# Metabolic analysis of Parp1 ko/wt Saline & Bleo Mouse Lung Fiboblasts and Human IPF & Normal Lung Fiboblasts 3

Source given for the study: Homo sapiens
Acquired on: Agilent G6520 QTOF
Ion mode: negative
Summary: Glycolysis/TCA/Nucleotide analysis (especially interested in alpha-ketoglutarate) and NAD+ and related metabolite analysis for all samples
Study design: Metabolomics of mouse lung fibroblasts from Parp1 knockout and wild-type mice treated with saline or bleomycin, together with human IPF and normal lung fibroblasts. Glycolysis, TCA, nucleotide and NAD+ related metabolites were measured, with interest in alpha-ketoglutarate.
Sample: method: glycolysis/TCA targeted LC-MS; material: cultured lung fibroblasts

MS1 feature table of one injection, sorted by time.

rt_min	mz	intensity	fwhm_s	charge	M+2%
6.97	585.322	8.0e2	12	-	-
7.01	271.206	2.1e3	68	-	-
7.01	133.015	2.0e3	43	-	-
7.01	573.291	1.5e3	61	-	-
7.01	703.443	1.1e3	22	-	-
7.01	590.350	1.0e3	20	-	-
7.01	327.177	9.2e2	26	-	-
7.01	640.203	9.2e2	44	-	-
7.01	221.067	8.1e2	22	-	-
7.02	159.101	1.3e3	72	-	-
7.04	217.010	2.7e3	6	-	-
7.04	557.307	1.1e3	48	-	-
7.04	173.005	1.0e3	7	-	-
7.06	121.032	1.3e3	44	-	-
7.06	602.325	8.9e2	15	-	-
7.06	596.292	8.0e2	62	-	-
7.07	393.224	8.1e2	7	-	-
7.07	1031.020	7.9e2	7	-	-
7.09	728.994	1.7e3	50	-	-
7.09	341.109	1.3e3	40	-	-
7.09	208.071	8.8e2	29	-	-
7.12	643.287	4.0e3	64	1	-
7.12	293.067	2.5e3	13	-	-
7.12	92.025	2.2e3	43	-	-
7.12	375.189	9.4e2	12	-	-
7.12	622.301	8.2e2	60	-	-
7.14	755.983	1.5e3	94	-	-
7.14	395.240	7.8e2	30	-	-
7.16	261.059	1.6e3	35	-	-
7.16	253.144	8.9e2	9	-	-
7.16	309.025	8.1e2	28	-	-
7.17	415.220	3.7e3	50	-	-
7.17	639.197	3.0e3	47	-	-
7.17	375.181	1.4e3	9	-	-
7.17	317.204	1.1e3	17	-	-
7.17	196.073	9.1e2	15	-	-
7.17	151.044	8.5e2	10	-	-
7.19	390.197	3.2e3	65	-	-
7.19	442.244	9.9e2	24	-	-
7.19	173.000	9.5e2	23	-	-
